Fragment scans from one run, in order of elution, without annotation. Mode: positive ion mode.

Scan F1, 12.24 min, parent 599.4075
294.233: 10000
555.250: 9242
579.325: 8512
565.375: 7771
562.435: 6878
580.273: 6572
494.392: 6414
566.318: 4491
581.289: 3470
276.154: 3165
303.221: 2852
520.394: 2330
582.416: 2278
561.287: 2244
556.211: 2189
511.221: 2132
295.349: 2086
581.471: 2073
495.381: 2062
512.229: 2004
567.200: 1896
597.338: 1845
304.210: 1718
552.151: 1664
597.140: 1623
405.145: 1517
501.428: 1495
423.168: 1480
288.004: 1437
551.225: 1435
322.084: 1415
277.286: 1328
564.267: 1295
287.130: 1284
429.991: 1278
398.147: 1259

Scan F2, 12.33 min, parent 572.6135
517.214: 10000
354.136: 7363
518.221: 3774
310.144: 2708
355.141: 1572
450.118: 1505
528.285: 1426
311.200: 943
326.245: 903
519.230: 750
241.186: 714
300.117: 586
299.089: 542
516.208: 492
271.120: 485
485.293: 449
203.961: 445
439.232: 445
424.150: 405
420.180: 392
288.186: 376
190.043: 370
242.176: 347
180.031: 346
298.115: 324
298.369: 322
486.124: 316
438.019: 309
226.122: 301
202.058: 300
451.156: 296
479.336: 295
452.102: 291
256.125: 286
188.068: 284
255.119: 284

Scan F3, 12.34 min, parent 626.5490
594.215: 10000
317.126: 9409
595.203: 3621
318.116: 1912
596.238: 977
262.060: 784
610.223: 222
319.174: 221
241.095: 194
231.032: 177
594.802: 175
273.103: 171
263.007: 164
300.272: 129
203.049: 126
376.095: 118
326.113: 114
183.047: 109
426.491: 108
567.337: 108
338.991: 107
341.118: 104
608.212: 100

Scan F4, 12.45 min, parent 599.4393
555.281: 10000
511.227: 6972
537.246: 4364
581.325: 4319
580.189: 3478
554.258: 2665
582.258: 2426
556.168: 2415
493.128: 2163
538.410: 2150
345.178: 2050
580.400: 2031
390.213: 1995
563.523: 1867
576.312: 1846
465.285: 1706
587.616: 1656
349.249: 1610
449.224: 1568
565.324: 1462
215.084: 1432
577.948: 1417
578.679: 1340
564.241: 1306
379.210: 1297
361.209: 1265
580.918: 1255
455.928: 1242
301.928: 1219
580.688: 1211
455.262: 1210
303.074: 1179
259.241: 1158
340.959: 1148
541.334: 1140
552.226: 1137

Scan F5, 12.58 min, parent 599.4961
555.197: 10000
580.348: 8223
557.337: 4437
581.318: 3365
304.147: 2700
283.108: 2483
511.191: 2218
297.102: 2163
583.401: 2093
556.142: 1934
382.145: 1842
484.086: 1711
566.354: 1593
493.128: 1571
537.269: 1565
432.678: 1377
310.297: 1241
355.238: 1190
577.918: 1167
582.528: 1133
490.209: 1057
413.250: 1056
580.523: 986
314.085: 958
192.081: 955
371.027: 953
305.075: 944
347.240: 926
575.071: 900
525.063: 888
539.415: 854
544.505: 847
462.092: 829
327.223: 815
415.112: 786
326.322: 782

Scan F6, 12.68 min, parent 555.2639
511.282: 10000
537.242: 5757
512.222: 3752
503.086: 3274
419.101: 3108
539.305: 2482
509.402: 2290
535.290: 2269
536.432: 2074
375.242: 1857
390.126: 1847
377.834: 1810
466.180: 1757
335.053: 1733
213.018: 1621
361.199: 1562
237.176: 1556
309.897: 1552
521.351: 1517
397.272: 1472
538.247: 1458
355.168: 1412
553.138: 1323
359.272: 1301
392.308: 1240
354.210: 1238
467.146: 1223
465.428: 1191
390.273: 1187
262.022: 1143
303.053: 1136
379.084: 1136
341.178: 1130
415.147: 1128
317.290: 1124
260.178: 1082

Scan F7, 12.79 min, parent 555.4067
511.234: 10000
419.165: 7095
537.238: 3901
512.301: 3606
420.155: 3591
547.304: 2910
199.073: 2839
509.375: 2764
457.102: 2695
405.151: 2507
371.244: 2487
525.168: 2352
379.152: 2346
536.203: 2255
538.348: 2140
479.208: 2106
304.189: 2085
318.109: 1982
553.414: 1844
544.608: 1765
483.277: 1729
468.182: 1711
327.072: 1699
450.112: 1653
551.023: 1451
514.240: 1442
519.094: 1356
317.252: 1355
449.157: 1346
335.074: 1331
342.053: 1279
528.405: 1260
351.116: 1226
503.320: 1105
466.436: 1089
385.366: 1066

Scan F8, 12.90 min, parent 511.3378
343.149: 10000
344.164: 3713
501.287: 1460
467.175: 1217
493.322: 826
500.678: 675
423.156: 570
449.055: 535
335.142: 529
406.670: 515
395.147: 494
490.282: 459
406.216: 444
453.299: 441
495.186: 404
243.131: 399
349.241: 374
449.209: 363
468.106: 363
463.147: 339
372.242: 339
479.446: 302
491.348: 295
377.147: 290
456.678: 281
239.116: 271
477.172: 267
379.287: 265
345.148: 264
404.998: 264
301.084: 257
478.356: 256
471.116: 251
207.054: 231
492.573: 225
234.959: 223

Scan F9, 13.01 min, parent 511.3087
343.139: 10000
493.320: 5986
467.025: 4971
467.178: 4353
344.028: 3682
492.071: 3525
240.991: 3235
466.773: 3030
317.032: 2561
327.110: 2517
494.361: 2479
236.959: 2231
397.178: 2190
356.179: 2172
337.272: 1947
456.065: 1876
352.272: 1857
470.678: 1830
492.846: 1815
500.584: 1550
391.336: 1544
499.209: 1505
313.237: 1486
481.324: 1444
378.053: 1431
420.054: 1384
318.055: 1370
475.240: 1338
389.865: 1305
364.956: 1265
390.213: 1247
245.240: 1243
457.034: 1207
492.463: 1205
370.366: 1203
462.303: 1190

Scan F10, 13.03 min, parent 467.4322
449.227: 10000
423.147: 6270
451.268: 4407
223.967: 3630
448.189: 3474
283.152: 3105
431.241: 2986
337.120: 2781
412.865: 2637
445.427: 2605
261.096: 2551
424.275: 2546
327.198: 2300
419.085: 2200
421.218: 2159
447.245: 2123
336.146: 2101
406.231: 2065
326.234: 1996
454.928: 1926
239.036: 1864
387.141: 1854
171.146: 1820
199.045: 1782
366.960: 1754
421.379: 1754
229.095: 1606
451.409: 1583
257.167: 1537
444.494: 1533
458.147: 1531
407.193: 1450
407.411: 1444
439.303: 1438
456.888: 1425
314.195: 1422

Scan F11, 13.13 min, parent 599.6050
580.366: 10000
555.267: 8965
581.370: 8756
567.253: 8181
581.107: 3614
524.415: 2967
568.151: 2625
294.251: 2530
525.403: 2368
538.245: 2190
371.193: 1863
425.141: 1845
569.196: 1835
310.201: 1833
582.990: 1753
449.250: 1732
431.147: 1689
493.214: 1596
501.522: 1588
423.201: 1523
556.165: 1469
191.038: 1272
304.112: 1256
543.304: 1250
551.218: 1248
217.272: 1173
511.251: 1161
520.272: 1157
502.273: 1150
470.428: 1140
259.107: 1100
562.331: 1080
579.595: 1065
362.241: 1055
289.065: 996
301.170: 995

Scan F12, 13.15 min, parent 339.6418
321.293: 10000
303.316: 3396
322.280: 1581
255.197: 925
227.150: 828
241.164: 806
304.311: 759
213.158: 672
199.165: 664
185.143: 606
163.160: 541
269.215: 511
177.179: 492
149.131: 490
195.173: 482
167.104: 430
181.169: 415
283.285: 396
171.100: 393
237.136: 393
223.157: 375
251.191: 365
209.179: 359
219.148: 343
157.182: 329
153.124: 289
233.216: 269
191.117: 255
205.148: 247
143.175: 244
265.200: 241
135.089: 233
125.141: 211
113.121: 180
123.136: 172
178.194: 146

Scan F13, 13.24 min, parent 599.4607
581.393: 10000
567.185: 3594
582.314: 3585
555.204: 1575
309.331: 1255
555.466: 1159
580.384: 1106
308.237: 1102
568.252: 1018
579.384: 993
310.254: 835
371.232: 772
539.113: 771
537.110: 768
449.137: 713
583.340: 701
343.130: 698
563.299: 691
291.281: 578
495.678: 549
546.760: 545
569.096: 540
545.116: 530
512.233: 502
493.312: 501
524.430: 488
566.376: 456
177.137: 448
319.192: 436
282.178: 421
345.090: 416
265.109: 414
557.163: 394
559.147: 369
525.488: 358
575.366: 344

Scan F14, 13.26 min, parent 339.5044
321.290: 10000
303.294: 4622
255.207: 1063
297.131: 1014
213.164: 777
163.046: 710
322.217: 695
185.131: 643
283.155: 634
199.117: 617
181.073: 602
177.060: 459
269.158: 453
240.979: 435
191.147: 400
149.135: 399
107.061: 384
125.067: 383
247.170: 356
233.245: 349
143.042: 341
135.048: 302
228.950: 294
304.320: 293
223.208: 292
219.162: 288
251.142: 284
242.116: 274
198.212: 267
137.054: 258
167.100: 250
183.173: 249
241.183: 247
244.991: 247
207.120: 236
205.208: 235

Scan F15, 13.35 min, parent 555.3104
537.346: 10000
511.256: 7725
535.439: 5103
521.292: 3904
536.996: 2715
255.179: 2566
539.114: 2566
538.139: 2245
536.323: 1937
329.244: 1746
455.233: 1624
538.474: 1554
513.199: 1527
497.084: 1522
493.176: 1492
443.240: 1343
449.150: 1265
533.961: 1254
518.450: 1217
362.091: 1216
199.033: 1182
512.242: 1171
444.321: 1130
287.146: 1094
532.928: 1077
380.084: 1075
467.099: 1026
371.090: 1012
517.297: 994
529.084: 957
536.053: 938
238.991: 928
545.959: 920
457.159: 908
328.111: 906
327.156: 876

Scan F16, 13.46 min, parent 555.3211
511.230: 10000
535.291: 4763
537.382: 4536
327.128: 2568
493.216: 2097
536.388: 2023
255.159: 1683
279.022: 1340
329.327: 1289
510.301: 1255
509.345: 1224
508.326: 1179
345.120: 1158
512.281: 1132
336.990: 1121
261.116: 1057
259.127: 1030
215.084: 1025
484.023: 1023
375.236: 1006
526.492: 1006
467.213: 1000
468.256: 997
357.121: 964
348.053: 961
435.303: 950
277.143: 936
507.961: 931
388.889: 894
426.273: 892
432.427: 883
342.057: 878
261.896: 870
388.395: 855
464.150: 855
507.054: 851

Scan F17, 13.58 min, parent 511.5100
283.264: 10000
256.182: 5781
467.214: 3469
257.165: 2198
311.265: 1880
228.002: 1771
435.175: 1653
493.220: 1584
284.344: 1470
509.772: 1359
449.304: 1229
466.202: 1193
502.929: 1146
455.206: 1143
423.204: 1025
482.460: 922
477.316: 841
399.241: 753
271.304: 709
255.116: 696
475.294: 689
228.227: 648
413.709: 648
330.991: 602
437.170: 600
465.065: 600
199.017: 584
351.084: 579
496.303: 567
417.709: 553
468.195: 548
492.229: 547
379.241: 516
229.178: 512
469.223: 507
438.265: 495

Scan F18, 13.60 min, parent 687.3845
600.235: 10000
643.227: 6692
523.404: 5612
668.363: 4982
667.419: 4021
685.300: 3672
524.315: 2516
515.446: 2275
644.225: 2244
669.420: 2077
599.237: 1749
624.920: 1716
668.782: 1685
555.137: 1576
391.191: 1571
243.122: 1513
626.245: 1450
516.315: 1430
385.092: 1340
615.423: 1319
625.286: 1278
449.113: 1264
379.272: 1259
639.056: 1144
513.255: 1082
405.197: 1078
597.299: 1072
259.098: 1015
349.139: 1000
603.281: 985
582.187: 956
527.330: 930
511.352: 926
525.359: 922
601.243: 901
305.109: 895

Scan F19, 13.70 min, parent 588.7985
282.310: 10000
300.272: 9165
570.332: 4912
283.266: 2303
571.402: 2227
280.214: 1903
265.223: 1548
270.267: 1517
301.211: 1460
264.217: 1434
252.243: 1179
316.235: 1046
289.076: 775
299.942: 744
284.327: 721
298.267: 710
288.077: 630
541.391: 595
540.426: 547
273.083: 521
328.132: 518
511.337: 488
572.336: 453
263.098: 428
255.148: 355
271.305: 334
250.053: 291
436.304: 290
275.116: 281
570.578: 280
263.326: 260
352.147: 259
542.273: 253
311.248: 251
332.214: 245
274.058: 242

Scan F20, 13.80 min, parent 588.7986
300.211: 10000
282.222: 8042
570.568: 3276
570.292: 3271
289.151: 2825
529.500: 2524
166.022: 2303
270.255: 2285
264.194: 2213
280.171: 2130
530.418: 2036
265.174: 1954
571.411: 1794
315.138: 1711
330.208: 1619
301.231: 1320
587.275: 1266
575.465: 1223
283.156: 1119
252.201: 967
534.407: 958
281.325: 859
263.212: 855
456.178: 776
572.241: 739
467.272: 684
233.210: 677
273.022: 665
547.460: 611
552.379: 500
370.303: 493
255.897: 461
242.178: 459
298.062: 453
300.959: 437
257.303: 420

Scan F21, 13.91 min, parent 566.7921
551.364: 10000
548.534: 5894
511.391: 4509
550.347: 2720
549.475: 2305
387.223: 1989
547.344: 1730
533.355: 1340
388.223: 1046
341.280: 903
327.124: 783
387.759: 756
313.160: 688
280.204: 686
298.316: 682
384.101: 609
269.108: 579
221.055: 569
389.239: 510
481.128: 466
534.510: 459
531.241: 450
463.342: 446
342.354: 437
529.150: 433
492.253: 424
283.207: 401
553.341: 394
507.304: 387
287.136: 366
522.233: 363
467.342: 351
473.032: 349
465.395: 345
414.117: 343
312.842: 341

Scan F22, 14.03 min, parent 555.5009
511.163: 10000
536.255: 8910
268.249: 6197
221.174: 5503
523.447: 4940
515.100: 4344
518.405: 3989
512.206: 3920
537.844: 3695
538.191: 3669
539.491: 3565
287.198: 3509
514.124: 3358
317.211: 3060
327.193: 2751
371.107: 2694
513.265: 2594
488.835: 2425
516.116: 2351
337.242: 2274
311.300: 2185
256.116: 2147
474.429: 2040
510.352: 1964
492.303: 1880
348.210: 1865
539.024: 1847
404.459: 1846
493.304: 1844
449.141: 1771
277.043: 1647
220.959: 1638
283.335: 1570
329.279: 1562
292.084: 1498
513.742: 1492

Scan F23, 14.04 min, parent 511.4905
467.181: 10000
327.152: 7056
311.110: 6684
255.141: 6560
256.281: 5434
468.227: 5206
475.308: 5062
339.101: 4337
508.464: 4036
470.273: 3976
214.947: 3858
493.281: 3680
495.146: 3331
405.155: 3173
333.053: 3085
300.213: 3040
454.417: 2879
283.199: 2809
330.210: 2700
492.310: 2645
491.411: 2631
457.116: 2596
411.135: 2389
423.199: 2369
213.157: 2307
243.006: 2286
389.303: 2238
294.084: 2222
453.339: 2198
254.225: 2088
443.211: 2056
491.035: 1932
413.196: 1884
481.287: 1849
379.024: 1846
198.116: 1644

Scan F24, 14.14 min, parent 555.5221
511.260: 10000
535.365: 6465
311.263: 6072
537.328: 5154
449.144: 4153
493.240: 4071
298.261: 3920
270.251: 3912
283.273: 3824
517.257: 3007
371.291: 2378
553.234: 2224
379.146: 1980
536.389: 1913
539.304: 1906
312.390: 1872
297.039: 1842
552.493: 1839
405.114: 1819
536.182: 1765
550.287: 1732
261.039: 1681
429.265: 1533
423.155: 1446
301.171: 1425
371.075: 1347
538.531: 1316
539.594: 1309
317.048: 1298
355.136: 1247
257.127: 1243
374.241: 1238
467.205: 1212
468.223: 1195
348.240: 1185
336.206: 1169

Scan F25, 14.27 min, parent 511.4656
467.193: 10000
379.118: 3894
490.351: 2549
449.153: 2119
492.429: 1802
412.421: 1666
316.210: 1632
509.486: 1556
259.984: 1501
327.218: 1458
475.336: 1229
282.005: 1180
361.095: 1138
495.313: 1131
256.086: 1119
450.123: 1082
241.052: 1036
349.366: 953
282.148: 943
413.128: 934
450.279: 922
395.084: 918
463.303: 865
354.991: 839
273.094: 820
373.300: 819
318.053: 805
453.308: 795
494.905: 778
465.962: 762
485.085: 744
268.960: 714
475.563: 695
423.168: 692
366.116: 688
407.272: 638

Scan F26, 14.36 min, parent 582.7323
294.243: 10000
564.376: 2952
259.197: 1923
546.402: 1393
295.219: 1149
547.369: 1140
322.268: 696
479.228: 688
503.320: 627
565.416: 592
276.154: 587
276.340: 548
289.131: 523
277.178: 475
260.230: 468
385.208: 426
548.377: 425
264.207: 419
288.141: 408
346.260: 383
232.146: 350
550.273: 319
283.147: 280
371.281: 244
233.217: 238
523.336: 228
311.195: 217
372.086: 215
274.211: 204
527.116: 202
160.991: 198
168.209: 197
164.990: 196
519.541: 194
258.178: 172
261.254: 169

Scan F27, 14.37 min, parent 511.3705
467.172: 10000
413.237: 3950
284.272: 3220
285.268: 3179
477.301: 2588
449.182: 2312
404.043: 2305
495.359: 1879
491.232: 1809
423.089: 1808
500.211: 1758
509.336: 1709
493.163: 1643
475.197: 1584
494.303: 1573
405.058: 1520
227.057: 1368
335.090: 1339
361.082: 1282
255.058: 1119
345.205: 1073
451.352: 1039
409.398: 1003
241.195: 963
462.272: 941
365.084: 898
268.143: 840
455.393: 794
465.229: 789
283.077: 784
458.178: 761
483.522: 757
459.709: 756
495.028: 751
411.053: 750
453.147: 749

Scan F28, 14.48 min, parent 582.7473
294.237: 10000
564.306: 1921
295.211: 1542
565.359: 1527
547.375: 1364
549.322: 1272
259.234: 879
276.187: 773
264.239: 734
277.273: 728
385.253: 548
329.157: 536
311.178: 515
288.075: 514
312.326: 505
564.487: 483
384.188: 472
322.308: 440
283.230: 390
265.280: 371
327.143: 367
537.332: 345
432.771: 309
287.073: 307
550.306: 299
278.198: 298
528.524: 296
453.195: 296
298.178: 292
299.347: 292
274.296: 270
222.227: 268
546.530: 265
371.158: 245
538.260: 231
485.366: 227

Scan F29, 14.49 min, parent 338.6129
303.295: 10000
321.290: 8057
322.301: 2316
304.293: 2144
149.109: 1151
191.117: 1050
163.148: 986
135.104: 765
226.216: 730
109.110: 704
240.134: 563
282.332: 526
212.227: 494
139.110: 489
177.172: 447
167.167: 439
125.132: 439
254.157: 431
128.112: 416
195.240: 406
219.065: 399
121.106: 387
123.128: 381
142.145: 375
205.108: 375
107.109: 374
247.196: 353
268.202: 341
296.248: 327
265.194: 281
151.160: 279
221.206: 277
320.315: 272
207.196: 254
156.091: 251
223.275: 240

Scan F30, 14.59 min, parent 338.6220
321.304: 10000
303.289: 7646
304.271: 2076
322.304: 1923
177.104: 1014
149.112: 958
111.109: 802
163.104: 781
254.238: 754
135.118: 750
109.103: 740
233.237: 714
121.090: 651
191.140: 648
205.157: 541
268.250: 535
193.176: 528
240.183: 433
139.082: 432
107.134: 420
198.142: 378
125.117: 377
123.104: 368
282.210: 365
128.156: 363
226.108: 357
219.188: 328
170.158: 316
195.047: 242
114.052: 235
192.146: 232
137.080: 223
165.061: 219
209.079: 212
185.234: 203
251.100: 203

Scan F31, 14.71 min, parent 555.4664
511.223: 10000
512.233: 5825
537.302: 5000
313.195: 2209
283.209: 1965
467.242: 1936
553.259: 1907
361.102: 1812
536.431: 1691
493.212: 1654
301.010: 1592
255.095: 1527
423.194: 1381
300.232: 1350
379.172: 1019
536.126: 997
509.365: 988
480.272: 972
387.365: 906
538.468: 844
504.178: 838
266.178: 837
232.773: 815
327.209: 815
243.010: 775
538.276: 751
449.206: 728
259.022: 717
334.991: 667
299.196: 656
427.209: 641
377.147: 616
371.159: 587
217.116: 570
272.245: 540
302.118: 537

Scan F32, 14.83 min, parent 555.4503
298.327: 10000
511.192: 3208
300.322: 2002
299.293: 1573
536.367: 1284
355.178: 908
467.188: 889
371.139: 821
536.650: 712
538.273: 661
382.243: 605
405.221: 572
493.246: 560
537.344: 540
521.304: 521
327.209: 513
287.053: 505
512.186: 475
211.126: 460
370.367: 438
528.241: 416
436.134: 385
215.173: 381
535.380: 378
194.991: 363
423.108: 358
469.117: 350
361.086: 350
375.147: 345
498.428: 335
276.084: 329
361.273: 321
359.116: 319
282.334: 318
311.274: 309
313.241: 306

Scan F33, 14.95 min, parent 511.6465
255.139: 10000
467.176: 2710
197.070: 926
318.740: 840
255.972: 671
423.221: 656
257.141: 654
285.959: 608
492.289: 565
493.133: 537
295.178: 536
213.100: 492
283.080: 486
301.209: 418
307.147: 396
256.120: 394
329.084: 378
287.116: 369
495.432: 359
327.120: 330
439.366: 326
494.329: 314
466.147: 308
458.272: 263
495.146: 262
449.126: 245
311.209: 224
444.084: 219
299.242: 218
265.116: 213
328.116: 213
468.147: 203
288.240: 190
165.053: 188
262.178: 169
476.272: 164

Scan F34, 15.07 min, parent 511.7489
467.198: 10000
493.251: 5649
255.136: 5474
477.283: 3845
423.141: 3418
317.136: 3180
379.072: 3147
495.455: 3013
361.119: 2948
449.127: 2835
175.034: 2796
197.044: 2615
465.265: 2552
267.151: 2544
327.214: 2329
283.155: 2228
495.152: 2219
450.409: 1929
476.147: 1755
396.085: 1740
492.368: 1611
261.991: 1555
405.202: 1403
335.397: 1399
509.413: 1233
383.679: 1189
429.366: 1181
301.272: 1140
404.370: 1130
237.150: 1088
355.219: 995
373.147: 991
314.179: 978
173.053: 972
229.209: 969
284.334: 898

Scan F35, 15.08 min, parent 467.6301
423.226: 10000
448.339: 5229
449.342: 3345
421.271: 3074
282.967: 2729
238.979: 2610
237.140: 2377
424.124: 1888
331.230: 1853
379.168: 1743
373.272: 1671
454.498: 1648
173.834: 1639
462.803: 1548
386.227: 1516
339.076: 1447
363.992: 1423
236.147: 1339
447.298: 1338
337.060: 1300
238.053: 1272
198.957: 1267
197.089: 1262
311.066: 1234
382.366: 1233
349.023: 1229
295.026: 1212
381.240: 1210
434.334: 1089
450.200: 1061
430.241: 1029
173.022: 1010
243.115: 999
368.300: 983
451.217: 946
210.897: 938

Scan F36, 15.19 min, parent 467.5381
423.304: 10000
449.456: 6782
283.131: 5088
241.085: 3477
450.743: 3376
392.303: 3101
451.326: 3008
408.252: 2296
379.092: 2274
361.092: 2225
196.055: 2222
231.211: 2205
407.289: 2083
154.938: 2035
337.112: 1870
240.064: 1860
339.250: 1819
451.525: 1810
300.178: 1661
450.371: 1654
333.274: 1567
321.210: 1519
424.099: 1486
156.960: 1461
253.084: 1377
153.085: 1372
329.178: 1366
439.303: 1362
405.077: 1331
175.147: 1313
335.181: 1312
445.260: 1310
237.085: 1298
259.053: 1285
217.116: 1256
180.209: 1188

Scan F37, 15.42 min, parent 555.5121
511.228: 10000
493.282: 3755
423.211: 3171
301.076: 3028
467.106: 2531
449.244: 2463
508.459: 1334
468.272: 1315
536.385: 1297
406.304: 1279
443.678: 1275
539.068: 1257
512.061: 1207
405.114: 1197
539.429: 1134
520.929: 1079
243.960: 978
317.147: 976
257.241: 958
291.001: 941
347.178: 883
512.220: 868
227.178: 853
538.647: 852
537.272: 820
215.084: 815
372.334: 802
212.959: 797
339.300: 717
546.617: 706
361.203: 696
161.178: 693
325.022: 662
316.147: 661
465.209: 648
180.928: 622

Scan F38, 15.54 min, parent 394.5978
134.079: 10000
323.204: 6318
322.200: 3613
268.143: 2734
324.233: 1343
282.145: 1232
267.083: 1153
269.178: 1037
322.354: 956
252.193: 586
120.059: 528
135.091: 470
283.183: 468
308.088: 434
253.106: 412
223.148: 408
299.023: 408
336.211: 365
331.178: 299
136.086: 275
201.116: 259
171.060: 232
335.224: 223
211.021: 222
215.100: 203
297.178: 201
309.125: 192
322.812: 178
264.968: 173
251.160: 164
310.146: 154
236.209: 153
227.105: 151
265.117: 143
291.235: 141
238.116: 133

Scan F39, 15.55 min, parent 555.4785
511.202: 10000
494.481: 4107
512.205: 3485
493.271: 3197
449.311: 2393
518.272: 2343
423.087: 2292
536.710: 1634
377.210: 1288
337.053: 1180
228.959: 1132
295.098: 1121
361.016: 1101
292.116: 761
330.178: 760
371.177: 692
464.272: 686
297.023: 669
441.459: 659
175.084: 588
289.053: 554
468.315: 546
538.897: 545
553.296: 541
440.366: 509
538.142: 500
303.144: 486
276.990: 432
315.272: 430
387.209: 414
493.693: 400
436.178: 390
469.303: 382
467.306: 369
537.397: 347
539.257: 339

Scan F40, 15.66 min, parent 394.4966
268.156: 10000
269.144: 4675
134.072: 4004
267.136: 3198
323.223: 2411
322.266: 1484
309.168: 1462
335.217: 1333
211.085: 1074
324.214: 998
199.047: 811
251.173: 699
270.149: 692
227.138: 679
375.310: 558
336.210: 551
337.265: 522
253.090: 468
134.992: 402
223.113: 399
297.214: 391
212.050: 379
173.002: 351
265.151: 312
252.092: 287
187.089: 283
225.103: 272
249.111: 269
235.091: 256
283.178: 254
142.995: 251
241.148: 235
170.131: 234
199.971: 226
243.168: 219
308.183: 214

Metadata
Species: Fungi
Instrument: amaZon X
Preparation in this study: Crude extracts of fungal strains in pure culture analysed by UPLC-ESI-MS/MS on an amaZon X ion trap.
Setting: root endosphere isolate
Method: UPLC-ESI-MS/MS, amaZon X
Material: crude extract of pure fungal culture
Dataset: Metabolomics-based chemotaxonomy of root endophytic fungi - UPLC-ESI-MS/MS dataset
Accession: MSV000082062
